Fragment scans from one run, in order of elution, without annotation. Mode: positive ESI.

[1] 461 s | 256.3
{"peakList": [[96.1, 304], [99.0, 310], [102.1, 285], [116.1, 310], [121.1, 298], [134.9, 285], [135.1, 304], [136.9, 348], [137.0, 285], [166.9, 354], [166.9, 360], [175.1, 292], [177.4, 372], [180.9, 323], [185.9, 316], [194.9, 490], [198.9, 999], [217.0, 428], [224.1, 323], [230.9, 348], [252.9, 379], [256.3, 484]]}

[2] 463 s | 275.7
{"peakList": [[119.1, 430], [129.2, 406], [133.1, 463], [136.9, 422], [140.9, 447], [146.1, 414], [163.1, 414], [171.1, 495], [175.2, 455], [176.9, 503], [183.1, 463], [185.1, 439], [198.9, 999], [212.9, 463], [214.9, 422], [216.9, 723], [223.1, 422], [232.9, 439], [233.1, 430], [235.0, 690], [238.2, 544], [255.1, 560]]}

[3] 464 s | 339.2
{"peakList": [[68.4, 173], [97.0, 152], [99.0, 125], [106.1, 179], [131.0, 131], [131.0, 182], [185.0, 152], [201.1, 131], [231.1, 158], [240.1, 131], [241.1, 167], [287.2, 140], [288.9, 131], [291.5, 137], [293.2, 999], [293.2, 200], [294.2, 260], [295.2, 271], [300.2, 131], [307.0, 152], [311.2, 769], [312.2, 346]]}

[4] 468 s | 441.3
{"peakList": [[89.4, 91], [109.1, 107], [113.0, 84], [131.0, 96], [159.0, 93], [164.9, 84], [184.1, 90], [195.0, 84], [236.0, 95], [272.9, 95], [278.2, 110], [321.2, 999], [322.2, 381], [323.2, 96], [336.4, 93], [339.2, 956], [340.2, 195], [357.2, 136], [358.2, 90], [409.8, 88], [410.3, 96], [441.3, 124]]}

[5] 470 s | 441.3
{"peakList": [[85.9, 331], [93.1, 358], [138.1, 338], [156.0, 310], [195.1, 338], [225.7, 372], [228.6, 393], [237.1, 386], [255.0, 386], [267.3, 420], [278.1, 372], [300.9, 324], [321.2, 627], [321.8, 358], [322.2, 579], [339.2, 999], [340.2, 372], [343.2, 558], [357.2, 351], [371.2, 523], [431.8, 469], [438.2, 344]]}

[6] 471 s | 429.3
{"peakList": [[47.3, 296], [48.3, 311], [100.1, 209], [125.1, 229], [131.0, 219], [171.0, 214], [193.9, 245], [214.1, 214], [223.2, 270], [227.2, 280], [265.7, 224], [279.2, 224], [294.9, 229], [308.1, 240], [319.0, 235], [343.2, 999], [345.2, 255], [347.2, 255], [361.2, 290], [362.2, 224], [362.2, 209], [399.3, 224]]}

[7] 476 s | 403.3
{"peakList": [[86.0, 150], [109.0, 178], [122.1, 188], [135.3, 178], [166.6, 181], [184.1, 150], [234.1, 169], [235.2, 153], [295.3, 172], [296.9, 159], [319.2, 999], [319.3, 188], [320.2, 280], [331.3, 162], [337.2, 614], [337.3, 185], [338.2, 194], [343.2, 153], [385.3, 169], [386.3, 156], [403.3, 235], [403.3, 267]]}

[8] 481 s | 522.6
{"peakList": [[141.2, 135], [184.1, 90], [185.9, 92], [201.1, 108], [238.6, 96], [266.3, 88], [302.5, 108], [306.9, 88], [332.3, 108], [360.9, 108], [368.5, 129], [385.1, 88], [399.8, 92], [403.5, 98], [427.8, 100], [447.2, 145], [447.2, 280], [456.8, 96], [515.7, 114], [519.4, 88], [522.6, 999], [522.7, 96]]}

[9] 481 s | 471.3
{"peakList": [[142.9, 385], [171.0, 434], [179.1, 344], [180.0, 385], [193.0, 500], [260.9, 459], [280.9, 377], [281.1, 369], [289.1, 606], [295.2, 352], [301.4, 401], [309.9, 385], [331.2, 467], [332.2, 410], [332.3, 385], [353.3, 360], [363.3, 442], [368.2, 377], [385.3, 999], [394.8, 418], [415.2, 360], [428.8, 352]]}

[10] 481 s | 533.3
{"peakList": [[95.0, 437], [104.0, 446], [117.1, 524], [119.1, 485], [128.7, 495], [135.0, 437], [161.1, 427], [184.1, 427], [199.0, 543], [201.0, 437], [249.9, 611], [267.1, 475], [315.9, 630], [341.2, 446], [352.2, 475], [355.8, 699], [392.8, 437], [403.3, 456], [416.8, 446], [419.3, 873], [441.2, 553], [531.4, 999]]}

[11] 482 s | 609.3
{"peakList": [[119.1, 366], [163.2, 422], [202.1, 422], [213.0, 544], [231.2, 366], [274.9, 463], [276.1, 447], [280.3, 406], [349.2, 366], [363.3, 390], [365.2, 455], [437.2, 357], [487.7, 398], [510.8, 560], [531.2, 374], [549.3, 422], [550.2, 366], [554.4, 390], [592.3, 366], [606.4, 999], [606.9, 650], [609.3, 991]]}

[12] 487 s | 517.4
{"peakList": [[174.1, 141], [218.0, 153], [223.0, 136], [253.1, 156], [259.1, 176], [313.0, 147], [326.1, 136], [330.5, 150], [333.4, 133], [345.2, 196], [353.8, 133], [376.2, 141], [382.8, 144], [434.0, 156], [461.2, 141], [472.8, 141], [475.2, 193], [477.2, 147], [498.3, 139], [499.3, 326], [515.4, 144], [517.4, 999]]}

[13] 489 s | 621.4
{"peakList": [[110.8, 351], [220.1, 391], [235.0, 297], [259.1, 304], [321.2, 358], [337.3, 425], [348.1, 324], [348.7, 371], [350.9, 378], [408.2, 304], [408.5, 304], [425.6, 324], [434.0, 317], [445.2, 310], [462.8, 304], [490.3, 331], [525.9, 304], [563.4, 500], [564.5, 338], [604.4, 385], [621.4, 999], [621.5, 405]]}

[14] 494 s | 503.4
{"peakList": [[105.0, 264], [181.1, 342], [195.1, 264], [249.1, 264], [270.9, 348], [270.9, 477], [273.2, 329], [322.9, 490], [323.9, 528], [328.8, 393], [349.2, 348], [370.2, 361], [371.2, 309], [379.1, 290], [399.2, 277], [417.2, 271], [420.8, 387], [437.1, 277], [485.3, 284], [501.0, 290], [501.3, 329], [503.3, 999]]}

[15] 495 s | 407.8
{"peakList": [[159.0, 355], [184.1, 554], [185.1, 301], [206.2, 361], [212.1, 301], [216.4, 325], [232.9, 295], [250.1, 289], [259.9, 301], [273.0, 319], [295.2, 301], [333.1, 626], [336.9, 301], [339.2, 343], [342.1, 313], [345.2, 331], [349.2, 295], [351.2, 999], [352.1, 295], [377.3, 301], [404.9, 325], [405.2, 289]]}

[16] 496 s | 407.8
{"peakList": [[130.0, 355], [164.1, 385], [172.7, 422], [206.3, 407], [217.2, 340], [233.1, 400], [250.2, 614], [266.2, 400], [266.2, 340], [279.2, 459], [280.2, 407], [282.4, 363], [297.2, 385], [314.2, 999], [330.0, 377], [333.1, 659], [339.0, 348], [347.2, 385], [351.2, 792], [369.1, 444], [387.3, 340], [405.3, 370]]}

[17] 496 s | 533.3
{"peakList": [[133.1, 141], [163.3, 130], [257.2, 138], [270.9, 155], [281.1, 169], [295.2, 229], [329.4, 147], [333.1, 141], [334.1, 147], [351.1, 189], [378.2, 135], [384.8, 144], [407.8, 164], [465.3, 243], [465.4, 166], [486.2, 237], [489.3, 155], [501.2, 155], [515.2, 948], [516.3, 429], [531.4, 150], [533.2, 999]]}

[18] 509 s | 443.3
{"peakList": [[63.1, 170], [108.1, 152], [123.1, 161], [135.1, 129], [137.0, 132], [151.1, 146], [191.1, 132], [247.1, 132], [260.9, 144], [295.2, 190], [323.2, 656], [324.2, 478], [325.2, 146], [341.2, 999], [342.2, 287], [342.2, 217], [343.8, 138], [359.2, 325], [360.2, 144], [379.3, 149], [443.3, 167], [443.3, 246]]}

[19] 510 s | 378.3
{"peakList": [[96.1, 634], [112.0, 538], [152.1, 490], [159.1, 932], [180.6, 461], [199.6, 461], [212.1, 586], [245.2, 999], [273.9, 461], [274.0, 490], [294.2, 461], [295.1, 451], [308.1, 538], [313.2, 547], [320.9, 557], [323.2, 528], [324.2, 577], [339.1, 461], [339.8, 557], [359.3, 567], [362.8, 509], [378.3, 605]]}

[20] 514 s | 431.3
{"peakList": [[95.5, 221], [125.1, 213], [126.0, 191], [159.0, 191], [184.1, 213], [187.6, 174], [230.0, 195], [275.0, 217], [275.6, 213], [300.9, 200], [311.3, 195], [340.9, 204], [347.2, 252], [361.3, 200], [369.2, 195], [383.2, 187], [401.3, 239], [405.2, 235], [412.0, 182], [413.3, 999], [414.3, 374], [431.4, 213]]}

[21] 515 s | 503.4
{"peakList": [[97.1, 120], [145.1, 97], [195.6, 108], [228.6, 135], [263.9, 124], [315.2, 158], [322.9, 153], [323.2, 97], [342.2, 284], [343.2, 97], [345.0, 112], [345.2, 228], [362.2, 102], [373.3, 97], [390.9, 106], [392.9, 110], [425.8, 102], [471.3, 214], [472.3, 102], [473.3, 118], [501.4, 205], [503.3, 999]]}

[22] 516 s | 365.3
{"peakList": [[98.0, 880], [99.0, 982], [121.1, 914], [123.1, 745], [132.1, 914], [135.1, 863], [149.0, 880], [154.1, 999], [155.9, 711], [163.6, 830], [167.1, 677], [179.2, 711], [180.1, 779], [191.1, 880], [191.6, 931], [194.9, 898], [233.1, 694], [236.1, 660], [261.9, 762], [291.9, 745], [323.2, 813], [349.1, 728]]}

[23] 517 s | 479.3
{"peakList": [[61.0, 142], [118.1, 157], [131.0, 187], [136.0, 145], [169.2, 133], [201.1, 190], [213.2, 160], [253.6, 208], [277.6, 154], [279.1, 175], [321.2, 181], [322.9, 133], [337.2, 163], [351.1, 160], [351.2, 142], [365.3, 151], [372.9, 136], [386.9, 157], [391.3, 139], [407.0, 181], [479.3, 999], [479.4, 178]]}

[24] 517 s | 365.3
{"peakList": [[57.6, 620], [109.1, 636], [121.1, 681], [123.0, 605], [131.1, 666], [137.1, 605], [143.1, 711], [145.1, 999], [147.1, 787], [149.0, 711], [159.0, 605], [206.1, 681], [207.9, 741], [264.5, 757], [269.2, 818], [282.9, 636], [284.9, 923], [301.9, 681], [303.2, 636], [305.2, 696], [321.1, 636], [324.2, 651]]}

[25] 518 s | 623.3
{"peakList": [[157.1, 475], [189.2, 292], [195.1, 242], [207.2, 287], [283.2, 356], [307.5, 252], [309.2, 267], [311.2, 242], [331.2, 247], [332.9, 242], [393.5, 267], [424.8, 272], [465.2, 282], [520.3, 282], [522.6, 247], [545.3, 346], [573.2, 277], [574.3, 326], [585.4, 321], [593.2, 247], [605.3, 623], [623.3, 999]]}

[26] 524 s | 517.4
{"peakList": [[105.0, 95], [119.1, 90], [142.0, 105], [153.1, 112], [172.1, 101], [180.1, 127], [193.2, 138], [210.0, 112], [272.2, 112], [279.6, 122], [313.4, 101], [340.6, 110], [402.9, 110], [424.6, 97], [444.8, 99], [485.3, 88], [485.3, 90], [500.2, 88], [500.4, 90], [517.3, 144], [517.4, 999], [517.5, 99]]}

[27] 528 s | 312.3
{"peakList": [[97.1, 439], [99.0, 324], [111.0, 297], [111.9, 283], [114.1, 304], [123.1, 283], [142.0, 290], [150.1, 317], [158.9, 338], [174.2, 250], [186.9, 270], [197.9, 398], [202.8, 230], [205.9, 230], [224.9, 283], [250.9, 310], [254.9, 283], [270.3, 277], [297.1, 257], [310.3, 344], [312.2, 223], [312.3, 999]]}

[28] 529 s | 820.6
{"peakList": [[134.0, 316], [161.1, 388], [184.1, 302], [185.1, 288], [217.2, 309], [219.6, 446], [253.1, 359], [374.3, 309], [434.1, 331], [447.0, 295], [447.3, 309], [452.4, 302], [482.3, 309], [602.4, 295], [612.2, 388], [690.2, 367], [759.5, 424], [761.5, 316], [798.5, 295], [816.6, 302], [817.6, 453], [820.6, 999]]}

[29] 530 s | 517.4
{"peakList": [[111.1, 270], [169.1, 270], [172.1, 264], [179.1, 282], [260.9, 264], [271.0, 311], [292.9, 294], [319.1, 264], [337.9, 300], [339.2, 294], [344.9, 264], [384.8, 364], [402.8, 259], [431.4, 241], [443.3, 259], [485.3, 488], [485.5, 300], [502.1, 241], [502.8, 247], [515.4, 300], [517.4, 999], [517.4, 264]]}

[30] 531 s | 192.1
{"peakList": [[45.1, 428], [91.0, 357], [102.5, 184], [105.1, 999], [106.1, 336], [107.1, 530], [108.9, 357], [109.0, 459], [116.0, 408], [123.1, 449], [131.1, 194], [136.1, 306], [144.0, 418], [146.1, 428], [177.1, 387], [178.1, 398], [180.4, 133]]}

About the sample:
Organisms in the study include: Acropora yongei, Pocillopora damicornis, Bryopsis, Halimeda
Instrument: maXis
Method: maXis instrument
Dataset: coral-algae laboratory interaction experiments
